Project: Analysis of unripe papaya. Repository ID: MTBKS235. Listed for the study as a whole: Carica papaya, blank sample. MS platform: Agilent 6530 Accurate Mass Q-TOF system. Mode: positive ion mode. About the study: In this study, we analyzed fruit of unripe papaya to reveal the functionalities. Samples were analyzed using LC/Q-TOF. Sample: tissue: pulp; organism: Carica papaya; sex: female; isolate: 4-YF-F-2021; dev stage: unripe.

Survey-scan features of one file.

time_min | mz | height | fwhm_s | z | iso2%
36.57 | 403.230 | 1.4e3 | 25 | - | -
36.58 | 659.522 | 1.9e3 | 30 | - | -
36.58 | 712.599 | 1.4e3 | 29 | - | -
36.60 | 716.526 | 1.3e3 | 7 | - | -
36.62 | 427.372 | 2.2e3 | 4 | 1 | -
36.62 | 392.291 | 1.8e3 | 6 | - | -
36.62 | 686.549 | 1.3e3 | 23 | - | -
36.64 | 445.381 | 2.7e3 | 7 | - | -
36.65 | 486.389 | 1.5e3 | 7 | - | -
36.66 | 173.130 | 1.6e3 | 7 | - | -
36.66 | 191.143 | 1.6e3 | 5 | - | -
36.66 | 408.304 | 1.5e3 | 1 | - | -
36.66 | 626.495 | 2.4e3 | 46 | - | -
36.66 | 229.197 | 2.1e3 | 7 | - | -
36.66 | 214.178 | 1.5e3 | 9 | - | -
36.66 | 418.363 | 1.4e3 | 3 | - | -
36.66 | 377.228 | 2.5e3 | 6 | 1 | -
36.66 | 198.183 | 2.4e3 | 6 | - | -
36.68 | 431.377 | 1.4e3 | 8 | - | -
36.68 | 312.358 | 1.5e3 | 6 | - | -
36.68 | 424.280 | 1.5e3 | 7 | - | -
36.69 | 209.156 | 2.1e3 | 3 | - | -
36.69 | 103.955 | 1.5e3 | 38 | - | -
36.71 | 172.099 | 1.8e3 | 3 | - | -
36.71 | 282.271 | 1.5e3 | 2 | - | -
36.71 | 282.220 | 3.9e3 | 4 | - | -
36.71 | 453.378 | 2.7e3 | 18 | 1 | -
36.71 | 784.580 | 2.1e3 | 17 | - | -
36.72 | 449.330 | 1.6e3 | 18 | - | -
36.73 | 172.097 | 1.9e3 | 6 | - | -
36.74 | 347.310 | 1.9e3 | 7 | - | -
36.76 | 925.264 | 2.2e3 | 29 | - | -
36.76 | 477.364 | 1.3e3 | 17 | - | -
36.76 | 399.235 | 1.8e3 | 8 | - | -
36.76 | 493.385 | 1.5e3 | 8 | - | -
36.77 | 432.191 | 3.9e3 | 5 | 1 | -
36.78 | 434.191 | 2.0e3 | 4 | - | -
36.79 | 312.358 | 1.4e3 | 7 | - | -
36.79 | 320.310 | 1.3e3 | 5 | - | -
36.80 | 408.361 | 2.0e3 | 5 | - | -
36.80 | 436.347 | 1.4e3 | 11 | - | -
36.80 | 427.365 | 2.2e3 | 2 | - | -
36.81 | 399.234 | 1.7e3 | 31 | - | -
36.81 | 427.371 | 2.5e3 | 15 | - | -
36.82 | 417.354 | 2.2e3 | 4 | - | -
36.82 | 303.286 | 1.4e3 | 4 | - | -
36.84 | 254.208 | 1.3e3 | 2 | - | -
36.84 | 435.343 | 3.7e3 | 17 | - | -
36.84 | 924.263 | 2.8e3 | 34 | - | -
36.84 | 493.393 | 1.7e3 | 3 | - | -
36.84 | 405.294 | 1.6e3 | 2 | - | -
36.84 | 466.387 | 1.5e3 | 11 | 1 | -
36.85 | 450.364 | 1.5e3 | 3 | - | -
36.85 | 254.211 | 1.4e3 | 7 | - | -
36.85 | 346.294 | 1.5e3 | 5 | - | -
36.86 | 926.262 | 2.1e3 | 35 | - | -
36.86 | 493.386 | 1.4e3 | 2 | - | -
36.87 | 417.348 | 3.0e3 | 5 | 1 | -
36.87 | 450.369 | 1.9e3 | 5 | - | -
36.88 | 716.543 | 1.6e3 | 10 | - | -
36.88 | 397.455 | 1.4e3 | 11 | - | -
36.90 | 172.097 | 2.0e3 | 9 | - | -
36.90 | 433.333 | 1.6e3 | 8 | - | -
36.90 | 396.453 | 3.8e3 | 13 | - | -
36.90 | 486.387 | 1.3e3 | 3 | - | -
36.91 | 122.095 | 1.3e3 | 5 | - | -
36.91 | 627.496 | 1.3e3 | 24 | - | -
36.92 | 209.158 | 1.4e3 | 2 | - | -
36.92 | 698.583 | 1.6e3 | 17 | - | -
36.92 | 101.071 | 1.6e3 | 7 | - | -
36.92 | 927.262 | 1.4e3 | 31 | - | -
36.93 | 312.360 | 1.5e3 | 19 | - | -
36.93 | 408.356 | 1.3e3 | 2 | - | -
36.93 | 616.464 | 1.5e3 | 12 | - | -
36.94 | 427.371 | 2.6e3 | 8 | 1 | -
36.94 | 572.456 | 1.3e3 | 4 | - | -
36.95 | 191.143 | 1.5e3 | 5 | - | -
36.96 | 198.183 | 3.7e3 | 7 | - | -
36.97 | 208.168 | 4.0e3 | 7 | - | -
36.97 | 486.387 | 2.0e3 | 5 | - | -
36.97 | 431.377 | 1.9e3 | 8 | - | -
36.97 | 424.281 | 1.8e3 | 7 | - | -
36.97 | 408.307 | 1.6e3 | 6 | - | -
36.97 | 211.168 | 1.3e3 | 4 | - | -
36.97 | 193.152 | 2.0e3 | 8 | - | -
36.97 | 445.381 | 3.2e3 | 9 | 1 | -
36.97 | 214.178 | 1.9e3 | 6 | - | -
36.97 | 130.051 | 1.6e3 | 2 | - | -
36.98 | 771.639 | 2.2e3 | 6 | 1 | -
36.98 | 191.141 | 1.5e3 | 5 | - | -
36.99 | 430.365 | 1.4e3 | 10 | - | -
37.00 | 59.060 | 2.5e3 | 71 | - | -
37.00 | 173.131 | 1.3e3 | 6 | - | -
37.00 | 296.292 | 2.5e3 | 10 | - | -
37.00 | 209.157 | 2.1e3 | 3 | - | -
37.00 | 408.361 | 1.4e3 | 2 | 1 | -
37.00 | 175.144 | 1.3e3 | 4 | - | -
37.02 | 430.361 | 1.6e3 | 2 | - | -
37.02 | 433.327 | 1.5e3 | 5 | - | -
37.05 | 634.523 | 1.7e3 | 8 | - | -
